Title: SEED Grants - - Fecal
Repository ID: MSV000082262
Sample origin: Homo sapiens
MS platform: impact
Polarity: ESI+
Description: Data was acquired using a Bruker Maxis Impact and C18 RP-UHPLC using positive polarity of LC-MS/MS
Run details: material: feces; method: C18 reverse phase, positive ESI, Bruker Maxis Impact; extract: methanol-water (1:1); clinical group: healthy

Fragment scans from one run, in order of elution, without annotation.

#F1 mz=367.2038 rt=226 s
M/Z, height
105.0310, 23
107.0843, 10
149.0587, 14
151.0377, 54
152.0405, 13
153.0478, 8
163.0261, 12
163.0718, 13
167.0679, 8
181.0440, 17
197.0092, 12
205.0779, 8
215.0213, 24
223.0862, 10
229.0694, 19
247.0832, 32
249.1086, 9
249.1430, 23
251.1212, 36
267.0483, 12
276.1899, 9
291.1519, 13
301.0954, 17
303.1489, 10
307.1468, 9
309.1614, 17
331.1814, 15
347.1378, 11
347.1790, 23
349.1937, 237
349.2447, 10
350.1960, 44
351.2039, 11
365.1881, 277
365.2365, 30
367.2041, 999

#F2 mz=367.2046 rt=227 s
M/Z, height
99.0440, 14
105.0334, 15
123.0807, 14
149.0586, 16
151.0381, 46
163.0728, 15
181.0492, 11
195.0985, 12
197.0090, 13
207.0980, 13
215.0202, 14
215.0538, 12
217.0735, 11
221.1114, 11
223.0905, 11
229.0699, 13
231.1053, 12
233.1117, 14
247.0836, 36
249.1441, 14
251.1216, 216
252.1222, 31
265.1418, 21
291.1521, 18
293.1331, 38
301.0907, 21
309.1646, 26
319.0719, 20
331.1893, 11
347.1784, 22
349.1940, 263
350.1976, 66
351.2109, 13
365.1458, 60
365.1887, 318
367.2046, 999

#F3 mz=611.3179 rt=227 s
M/Z, height
89.0582, 32
133.0844, 32
177.1102, 11
217.1022, 15
261.1278, 23
305.1523, 23
349.1791, 31
367.2045, 11
393.2046, 32
437.2295, 30
481.2545, 20
586.2976, 18
586.7996, 10
608.3096, 486
608.8108, 262
609.3126, 155
609.8136, 39
611.3184, 999

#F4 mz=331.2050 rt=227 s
M/Z, height
95.0851, 19
105.0325, 69
111.0788, 13
125.0961, 11
134.0953, 13
137.0928, 22
143.0823, 14
145.1008, 12
149.0581, 189
149.0956, 14
150.0597, 22
151.0374, 28
167.1055, 14
181.0473, 19
191.0200, 10
199.0609, 11
215.0207, 16
217.0688, 16
225.1081, 12
229.0722, 38
231.0851, 11
239.0909, 10
247.0815, 60
257.1044, 13
259.0843, 14
261.1215, 10
267.0511, 11
273.0980, 12
277.0847, 11
283.0804, 20
294.2379, 20
301.0930, 37
312.2520, 12
315.2013, 11
329.1900, 55
331.2048, 999

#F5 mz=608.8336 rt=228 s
M/Z, height
89.0587, 803
111.0418, 135
133.0840, 999
155.0686, 237
173.0753, 121
177.1108, 325
199.0924, 164
217.1021, 295
243.1187, 208
251.0767, 120
261.1284, 337
267.1526, 197
283.1450, 132
287.1472, 155
299.1386, 145
301.0928, 154
305.1534, 385
321.1208, 123
331.1700, 118
337.1001, 145
349.1779, 605
351.1721, 203
362.1526, 131
365.1378, 178
367.2039, 300
393.2031, 541
394.2079, 120
419.2210, 126
437.2299, 486
438.2308, 171
481.2551, 440
482.2564, 152
525.2820, 210
586.2960, 385
586.7977, 208
607.3213, 179

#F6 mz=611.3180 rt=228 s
M/Z, height
87.0426, 12
89.0586, 50
111.0424, 11
133.0845, 49
155.0688, 12
177.1115, 17
199.0915, 11
217.1015, 15
243.1179, 11
261.1276, 31
267.1555, 10
277.0930, 11
287.1459, 13
299.1431, 11
301.0943, 13
305.1533, 29
337.0992, 13
349.1776, 33
351.1762, 10
365.1371, 14
367.2037, 20
393.2044, 38
437.2302, 44
481.2578, 28
525.2806, 14
586.2953, 29
586.7991, 15
608.3090, 462
608.8105, 303
609.3126, 159
609.8157, 40
611.3175, 999

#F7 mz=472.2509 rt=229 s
M/Z, height
89.0582, 61
133.0835, 75
144.0751, 36
177.1098, 40
181.0459, 18
207.0513, 17
215.0213, 16
217.0731, 21
218.0984, 18
221.1389, 18
233.0755, 84
243.0931, 20
247.0844, 17
251.0775, 35
257.0697, 16
259.0832, 19
261.1052, 37
263.1210, 17
265.1372, 43
267.1534, 19
275.0780, 35
277.0931, 44
285.0597, 27
285.0977, 16
301.0928, 18
315.1088, 16
333.1192, 29
345.1724, 31
429.0802, 17
447.0896, 62
447.2312, 23
448.0949, 19
469.2429, 213
469.7453, 171
470.2455, 90
472.2512, 999

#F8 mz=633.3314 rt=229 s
M/Z, height
89.0580, 19
133.0836, 23
177.1096, 8
181.0468, 13
261.1269, 12
305.1544, 9
321.1605, 11
323.1429, 13
335.1789, 10
343.1604, 37
344.1693, 77
345.1675, 8
349.1781, 15
393.2030, 19
437.2274, 19
469.2501, 23
481.2557, 13
512.2302, 14
608.3089, 16
608.8113, 8
609.3054, 9
630.3220, 371
630.8238, 234
631.3255, 119
631.8262, 37
633.3305, 999

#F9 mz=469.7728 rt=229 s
M/Z, height
89.0592, 169
105.0318, 78
121.0640, 92
133.0850, 133
137.0590, 66
149.0597, 124
166.0868, 107
177.1108, 80
180.0987, 70
181.0473, 115
205.0822, 87
215.0214, 88
233.0735, 108
243.0906, 73
257.0683, 83
259.0847, 70
260.1601, 82
261.1067, 183
267.0518, 86
267.1525, 78
275.0779, 121
277.0881, 113
285.0639, 96
285.1012, 89
311.0761, 72
343.1622, 151
344.1692, 592
345.1723, 295
351.1661, 93
429.0789, 136
447.0909, 475
448.0917, 106
449.2446, 119
451.2600, 98
467.2546, 999
468.2587, 434

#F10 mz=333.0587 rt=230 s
M/Z, height
105.0317, 414
107.0487, 84
109.1007, 65
137.0580, 79
145.1003, 64
149.0579, 999
150.0614, 173
173.0481, 99
179.0000, 143
181.0461, 75
191.0559, 312
197.0107, 223
209.0676, 472
215.0188, 344
225.0827, 68
229.0757, 115
229.1317, 97
233.0778, 95
235.0883, 103
247.0817, 115
249.0634, 93
249.0875, 80
250.9316, 77
251.0872, 153
251.1267, 87
257.1253, 580
258.1283, 73
259.0788, 83
265.1377, 82
267.1486, 78
277.0845, 125
285.1155, 116
317.1701, 76
331.1478, 154
331.2054, 315
333.0590, 610

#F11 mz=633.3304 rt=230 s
M/Z, height
89.0588, 24
111.0425, 6
133.0841, 32
177.1106, 11
217.1032, 7
261.1288, 9
305.1531, 12
311.0771, 9
319.1470, 7
321.1217, 7
321.1642, 12
323.1419, 23
323.1796, 10
333.0609, 8
335.1796, 10
337.1008, 6
343.1602, 10
344.1700, 28
349.1769, 13
365.1409, 7
393.2044, 15
437.2294, 17
447.0922, 8
481.2570, 16
512.2323, 7
525.2804, 13
608.3074, 8
630.3220, 298
630.8233, 185
631.3250, 87
631.8262, 29
633.3307, 999

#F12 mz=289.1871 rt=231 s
M/Z, height
105.0336, 166
105.0666, 60
119.0844, 73
120.0786, 61
135.0799, 69
145.1003, 64
149.0938, 67
155.0385, 64
159.0902, 110
160.0974, 528
161.1022, 126
163.0738, 60
173.0489, 191
173.1054, 181
175.0856, 76
181.0368, 76
185.0912, 57
191.0567, 384
195.0506, 87
197.0084, 132
203.0575, 77
209.0679, 689
211.0662, 80
213.0616, 117
215.0198, 230
215.0532, 57
217.0691, 83
219.0492, 75
223.0837, 60
227.0737, 77
233.0915, 59
245.0643, 85
271.1788, 445
272.1789, 104
273.1928, 318
289.1879, 999

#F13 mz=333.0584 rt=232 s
M/Z, height
95.0486, 110
105.0321, 489
107.0477, 102
125.0589, 62
149.0571, 999
150.0604, 156
155.0362, 93
173.0465, 135
178.9985, 108
181.0455, 99
191.0571, 417
195.0781, 66
197.0098, 234
209.0668, 671
215.0203, 359
227.0816, 62
229.0730, 96
229.1305, 76
232.9259, 75
233.0768, 98
243.1069, 152
247.0868, 89
250.9331, 95
251.0885, 203
257.1260, 548
258.1287, 62
265.1377, 90
267.0485, 83
267.1507, 116
277.0849, 79
285.1178, 299
315.0452, 124
315.2045, 73
331.1495, 222
331.1987, 134
333.0589, 613

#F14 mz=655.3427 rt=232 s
M/Z, height
87.0420, 6
89.0581, 14
133.0837, 23
177.1108, 10
261.1281, 9
277.0972, 5
305.1533, 13
311.0771, 10
333.0576, 7
337.1000, 11
338.1038, 12
349.1761, 10
351.1770, 5
393.2045, 11
437.2269, 16
481.2552, 19
525.2799, 8
652.3334, 231
652.8361, 141
653.3367, 77
653.8400, 25
655.3425, 999

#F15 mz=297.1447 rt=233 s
M/Z, height
84.9591, 54
95.0835, 61
105.0329, 97
107.0468, 70
131.0466, 78
132.0531, 60
133.0609, 69
158.9253, 84
160.9883, 177
176.9352, 96
178.9992, 391
179.0845, 59
191.0559, 83
194.9465, 74
195.0782, 98
197.0103, 757
198.0130, 54
199.0730, 63
207.0303, 86
209.0659, 104
211.0722, 541
214.9140, 63
215.0194, 999
216.0244, 65
225.0410, 69
225.0893, 135
232.9275, 59
233.0270, 59
237.0864, 95
250.9343, 120
255.0454, 67
275.1397, 97
279.1307, 54
293.1508, 510
294.1554, 67
295.1465, 245

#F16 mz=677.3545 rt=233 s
M/Z, height
87.0431, 6
89.0587, 16
133.0836, 23
177.1095, 11
217.1028, 5
261.1266, 9
305.1536, 13
333.0611, 6
335.1793, 14
337.1000, 13
349.1805, 16
351.1752, 17
351.2094, 25
352.2099, 6
365.1308, 24
365.1886, 8
366.1367, 6
367.2043, 15
393.2043, 16
437.2311, 17
481.2555, 18
525.2793, 18
565.2732, 5
652.3406, 7
674.3474, 269
674.8483, 195
675.3507, 91
675.8485, 29
677.3555, 999

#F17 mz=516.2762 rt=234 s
M/Z, height
89.0578, 33
133.0835, 57
135.1155, 8
137.0937, 8
144.0740, 18
166.0887, 19
168.0988, 8
177.1108, 24
180.0991, 14
207.0561, 9
218.0978, 9
221.1342, 10
233.0735, 27
261.1231, 9
269.0670, 9
277.0976, 29
285.0978, 17
303.1143, 15
303.1604, 10
305.1317, 20
307.1434, 11
308.2189, 13
318.1643, 25
343.1605, 9
357.1780, 8
377.1337, 29
399.1107, 13
469.2383, 8
491.2420, 8
495.2903, 8
501.0864, 9
513.2681, 140
513.7687, 75
514.2678, 43
514.7754, 13
516.2762, 999

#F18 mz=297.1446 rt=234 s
M/Z, height
84.9578, 47
93.0683, 49
95.0848, 55
105.0335, 87
107.0466, 54
107.0833, 76
109.0636, 63
125.0935, 52
131.0809, 47
137.0945, 47
145.0988, 68
152.0600, 53
160.9899, 150
163.1115, 55
179.0004, 342
185.0478, 50
197.0097, 569
207.0289, 78
209.0654, 47
209.1615, 58
211.0734, 166
215.0202, 856
216.0239, 54
225.0398, 97
225.0871, 82
233.0300, 67
255.0447, 61
267.0516, 53
269.0650, 65
277.1495, 50
277.1983, 57
279.2047, 48
285.0595, 69
293.1509, 215
295.1479, 999
295.1981, 65

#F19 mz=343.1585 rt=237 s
M/Z, height
81.0673, 87
97.0632, 109
105.0323, 828
105.0683, 76
107.0828, 156
109.0639, 141
119.0833, 93
123.0795, 153
127.0741, 79
130.1225, 84
145.0993, 80
149.0939, 158
163.0735, 809
163.1089, 76
165.0896, 105
168.0987, 106
175.1077, 76
181.0486, 144
203.0542, 115
215.0225, 93
241.0722, 182
245.1063, 103
259.0819, 438
265.1384, 97
273.0971, 82
277.0921, 460
278.0963, 112
299.0771, 81
305.0603, 152
315.1634, 106
323.0706, 317
323.2253, 137
324.0710, 81
341.1875, 129
341.2392, 133
343.1603, 999

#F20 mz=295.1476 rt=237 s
M/Z, height
95.0853, 31
105.0355, 48
123.0424, 30
123.0780, 56
133.0979, 59
136.0761, 40
149.0158, 32
149.0928, 46
151.1203, 42
153.1371, 78
160.9888, 79
163.1075, 30
178.9975, 90
191.1492, 35
197.0102, 187
203.0564, 54
207.0525, 33
211.0643, 37
215.0194, 384
223.0620, 41
241.0724, 104
248.1949, 59
249.1974, 32
259.0827, 94
275.2122, 38
276.1922, 302
277.0920, 71
277.1376, 38
277.1972, 80
277.2248, 217
278.2292, 37
285.0562, 33
293.1403, 65
293.1683, 108
293.2206, 104
295.1485, 999

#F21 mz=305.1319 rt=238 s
M/Z, height
105.0338, 38
105.0694, 23
136.0737, 24
137.0585, 35
147.1156, 23
154.0230, 30
158.0595, 24
168.0639, 36
176.0711, 23
178.9993, 42
180.0990, 47
184.1294, 23
186.0515, 105
187.0596, 23
197.0102, 60
199.0635, 21
203.0556, 51
205.0748, 28
215.0190, 96
217.0758, 24
217.0946, 29
218.0787, 53
229.0757, 21
241.0722, 57
259.0816, 82
260.0853, 21
261.0978, 39
261.1426, 22
277.0923, 42
285.1960, 27
287.1730, 26
287.2112, 23
303.1179, 21
303.1526, 23
303.2023, 48
305.1320, 999

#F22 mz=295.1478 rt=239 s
M/Z, height
81.0678, 60
105.0322, 103
105.0674, 85
125.0574, 77
136.0752, 62
137.0936, 61
145.0982, 63
149.0929, 62
151.1115, 69
152.1291, 87
153.1347, 74
160.9870, 111
178.9989, 140
183.0778, 55
184.0914, 61
189.0418, 64
197.0105, 343
201.0840, 65
203.0560, 163
203.0966, 64
215.0206, 460
229.0728, 147
241.0687, 72
247.0827, 62
258.9593, 57
259.0803, 267
275.2048, 94
276.1933, 200
277.0952, 119
277.1329, 58
277.1992, 73
277.2251, 159
285.0619, 81
293.1681, 158
293.2202, 144
295.1465, 999

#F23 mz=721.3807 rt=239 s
M/Z, height
89.0586, 63
133.0838, 78
155.0668, 14
177.1104, 28
180.1016, 14
181.0463, 25
261.1298, 19
305.1494, 27
335.1800, 14
349.1768, 23
351.1711, 21
351.2083, 29
365.1483, 18
365.1856, 20
367.2012, 31
375.1845, 22
379.1658, 13
379.1973, 16
381.1817, 13
393.2048, 49
395.1952, 14
405.1811, 29
406.1820, 15
407.2012, 41
437.2278, 36
474.3538, 18
481.2504, 46
525.2791, 30
569.3075, 35
570.3151, 14
613.3333, 18
718.3730, 245
718.8742, 218
719.3739, 123
719.8795, 51
721.3809, 999

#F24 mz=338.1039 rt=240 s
M/Z, height
105.0324, 493
107.0841, 271
109.0625, 214
126.0890, 205
133.0995, 278
134.0962, 251
149.0947, 219
151.0734, 239
151.1195, 341
152.1085, 195
175.0253, 268
194.1145, 192
196.0778, 203
197.0117, 445
207.1808, 216
215.0219, 481
215.0551, 340
220.1316, 233
225.0817, 208
229.0718, 436
231.0496, 231
243.0886, 279
247.0822, 458
259.0802, 244
261.1000, 484
263.0802, 206
265.0886, 228
267.0587, 194
304.1807, 286
319.1940, 208
319.2310, 189
320.1835, 316
322.1957, 375
335.1775, 510
336.1808, 999
338.1057, 779

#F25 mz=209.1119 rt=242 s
M/Z, height
77.0379, 81
79.0542, 22
84.9587, 28
95.0470, 108
105.0320, 999
105.0678, 30
106.0342, 20
149.0579, 452
149.0940, 25
156.9731, 32
174.9830, 114
184.9677, 29
197.0112, 20

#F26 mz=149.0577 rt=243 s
M/Z, height
77.0371, 87
95.0470, 284
103.0536, 27
105.0335, 999
106.0395, 35
149.0569, 151

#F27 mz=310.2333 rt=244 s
M/Z, height
81.0688, 43
95.0470, 39
95.0817, 50
99.0422, 43
105.0320, 45
109.0645, 65
119.0851, 38
121.0641, 52
121.0991, 40
123.0777, 45
125.0940, 74
127.1104, 41
133.0979, 44
135.1133, 38
138.1263, 280
139.1330, 54
147.1146, 40
149.0958, 44
150.1266, 56
154.1222, 38
197.0105, 43
206.0824, 46
215.0220, 77
263.0780, 330
264.0810, 87
264.2297, 72
265.1745, 54
265.2320, 43
274.2129, 52
275.2061, 51
281.0845, 48
282.2366, 47
290.2082, 42
292.2234, 999
293.2231, 196
310.2333, 774

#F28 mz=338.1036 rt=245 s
M/Z, height
83.0846, 672
124.0743, 398
125.0820, 289
126.0894, 999
130.0632, 931
131.0677, 217
146.0934, 267
151.0747, 187
153.1382, 212
176.0684, 688
179.0004, 272
198.1458, 189
215.0176, 462
224.0555, 447
231.0496, 214
236.0559, 189
242.0662, 470
254.0654, 247
255.1115, 187
271.0826, 185
272.0728, 323
274.2131, 180
285.0619, 190
292.2221, 218
294.9153, 205
318.2047, 195
319.1764, 188
319.2335, 309
321.2553, 266
326.1524, 410
326.6548, 185
335.1757, 350
336.1470, 436
336.1822, 954
336.2443, 612
338.1026, 571

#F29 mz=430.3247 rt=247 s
M/Z, height
83.0845, 12
100.0742, 20
110.0584, 8
121.0988, 8
126.0895, 25
128.0688, 185
129.0701, 16
140.1058, 15
156.0992, 25
161.1297, 29
163.1088, 8
165.0887, 8
199.1457, 8
233.0751, 31
245.0672, 9
255.2073, 19
263.0738, 9
273.1183, 9
273.2171, 42
274.1270, 23
274.2219, 9
283.0815, 9
301.0925, 10
326.1514, 36
326.6534, 12
369.0560, 22
383.1252, 14
387.0697, 30
401.1321, 60
402.1380, 10
412.3124, 11
427.2624, 8
428.1988, 8
428.2380, 22
428.3121, 8
430.3257, 999

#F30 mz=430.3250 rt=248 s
M/Z, height
95.0832, 7
100.0745, 20
107.0483, 6
107.0835, 7
121.0969, 7
125.0565, 8
126.0898, 14
128.0687, 209
129.0727, 19
140.1048, 25
145.0982, 8
147.1152, 8
149.1330, 8
156.1001, 18
159.1142, 10
161.1311, 46
173.1300, 6
211.1397, 6
233.0753, 23
245.0676, 9
249.1039, 6
255.2072, 34
256.2068, 8
263.0767, 12
273.2172, 39
301.0937, 8
326.1527, 22
326.6524, 7
383.1178, 8
383.2893, 7
401.1300, 24
402.1378, 11
403.1921, 7
428.2238, 6
428.2866, 9
430.3245, 999

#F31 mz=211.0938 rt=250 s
M/Z, height
77.0375, 57
79.0522, 20
91.0519, 21
93.0672, 30
95.0476, 107
105.0324, 999
106.0374, 59
115.0068, 21
133.0139, 24
135.1158, 20
145.0175, 20
149.0573, 467
201.0784, 25
203.0930, 57
209.1962, 58

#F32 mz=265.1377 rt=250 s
M/Z, height
93.0678, 178
95.0842, 174
105.0322, 287
107.0472, 269
125.0585, 231
144.9893, 229
145.0970, 269
149.0103, 175
149.0934, 216
151.1217, 297
153.1338, 340
157.0140, 172
159.0287, 180
161.0093, 207
163.0018, 175
165.0884, 225
165.1349, 266
177.0836, 174
178.9992, 261
179.1573, 178
203.0920, 365
215.0186, 462
218.1857, 999
219.1875, 338
221.1030, 472
221.1941, 207
229.0707, 207
245.0642, 222
246.1870, 172
247.0827, 522
247.1815, 211
249.1421, 982
249.1930, 260
249.2316, 350
263.1178, 189
265.1359, 806

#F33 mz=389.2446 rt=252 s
M/Z, height
95.0840, 8
120.0808, 8
125.0957, 8
133.0638, 9
147.1114, 8
149.0944, 11
155.1037, 8
163.0701, 9
163.1093, 12
189.1028, 45
191.1003, 11
195.0964, 8
217.0784, 73
218.0804, 11
227.1296, 9
229.0715, 18
231.0798, 8
233.0921, 52
235.0892, 50
239.0961, 8
245.1351, 11
247.0816, 40
248.0867, 9
251.0751, 13
265.0919, 16
277.0990, 10
289.1014, 11
327.1118, 9
341.1790, 8
359.2041, 9
369.1779, 12
373.1947, 9
375.2057, 12
387.1821, 18
387.2282, 38
389.2445, 999

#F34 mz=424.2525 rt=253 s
M/Z, height
83.0833, 30
126.0898, 67
132.0789, 106
158.0944, 28
185.0793, 23
203.0926, 24
209.1167, 23
218.1143, 293
219.1181, 57
221.1044, 42
225.1367, 23
226.1432, 52
229.0710, 76
239.1486, 63
240.1569, 21
247.0814, 197
253.0719, 29
256.1302, 34
265.0916, 68
267.1198, 38
271.0812, 100
282.1450, 73
283.1463, 33
284.1494, 23
289.0912, 133
298.1629, 99
299.1710, 999
300.1743, 219
301.1863, 162
302.1897, 28
401.1771, 29
421.2124, 66
421.2499, 32
422.2167, 37
422.2550, 31
424.2538, 391

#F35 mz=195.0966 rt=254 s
M/Z, height
91.0517, 202
95.0609, 164
96.0656, 999
105.0676, 172
107.0466, 260
107.0833, 136
109.0745, 639
110.0773, 132
123.0849, 128
135.0444, 373
171.0381, 150
174.9839, 154

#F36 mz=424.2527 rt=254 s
M/Z, height
83.0841, 58
126.0894, 111
132.0791, 137
134.0952, 29
158.0936, 26
215.0187, 21
218.1144, 270
219.1181, 42
221.1027, 30
225.1345, 35
226.1437, 53
229.0711, 52
239.1515, 58
247.0818, 155
253.0699, 23
256.1301, 36
265.0912, 63
267.1193, 41
271.0812, 83
282.1443, 75
284.1476, 32
289.0917, 116
298.1643, 106
299.1712, 999
300.1744, 186
301.1861, 151
302.1917, 22
421.2145, 64
421.2531, 45
422.2141, 40
422.2532, 23
424.2532, 303

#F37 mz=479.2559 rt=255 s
M/Z, height
99.0416, 120
119.0833, 107
123.0796, 132
125.0955, 121
133.0983, 87
145.0977, 97
147.1135, 83
149.0955, 99
151.0736, 89
180.0972, 161
183.1139, 91
189.1148, 86
218.1489, 127
227.1242, 106
233.0742, 212
234.0791, 99
245.1286, 132
247.0849, 115
247.1656, 118
265.1365, 92
266.1408, 86
267.1198, 146
267.1529, 532
268.1535, 97
331.1616, 90
355.1962, 180
367.1733, 85
421.1568, 83
421.2220, 88
459.2175, 105
461.2414, 102
476.2304, 116
476.2652, 142
476.3174, 181
477.2384, 999
479.2532, 898

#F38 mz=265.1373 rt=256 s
M/Z, height
84.9582, 216
95.0854, 134
109.0755, 191
119.0811, 136
121.0998, 321
122.0831, 153
131.0838, 221
135.0802, 164
139.1207, 230
143.0807, 142
145.0159, 179
149.0076, 179
151.1209, 169
152.1284, 358
160.9924, 161
163.1098, 153
165.1374, 148
167.0321, 129
175.0251, 132
179.0000, 170
180.0969, 134
181.0139, 144
197.0122, 395
199.0672, 138
207.1831, 785
209.1137, 131
211.0702, 138
215.0203, 327
217.0707, 204
221.2000, 179
245.0683, 142
249.1420, 999
249.1915, 601
249.2301, 255
263.1568, 166
265.1367, 747

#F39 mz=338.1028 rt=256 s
M/Z, height
105.0329, 40
107.0854, 24
109.0621, 37
119.0819, 22
121.0635, 23
133.0980, 33
134.0919, 31
137.0575, 41
138.0899, 43
147.1123, 25
151.0712, 25
151.1217, 54
164.0705, 57
164.1053, 26
175.0885, 25
189.1206, 23
197.0084, 45
204.0457, 41
215.0211, 61
217.0677, 24
229.0734, 29
231.0513, 39
242.0692, 23
259.0810, 26
263.2049, 26
281.2180, 29
294.9146, 46
319.2372, 46
320.1866, 22
320.2244, 35
321.2493, 69
322.2583, 25
335.1768, 376
336.1812, 999
336.2484, 29
338.1045, 121

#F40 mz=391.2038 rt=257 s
M/Z, height
93.0667, 17
105.0332, 22
108.0800, 17
125.0938, 21
135.0768, 23
135.1141, 20
136.0762, 16
137.0586, 18
145.0976, 26
147.1142, 18
167.0688, 16
193.1181, 21
193.1564, 16
207.0955, 16
217.0700, 17
225.1060, 16
233.0739, 22
235.0881, 65
247.0822, 16
249.1092, 20
251.1215, 147
252.1222, 17
277.0963, 16
293.1377, 16
307.2003, 16
373.1931, 73
373.2400, 32
374.1958, 22
375.2153, 31
376.2277, 17
388.2076, 17
388.2335, 20
389.1553, 94
389.1886, 282
389.2410, 108
391.2027, 999
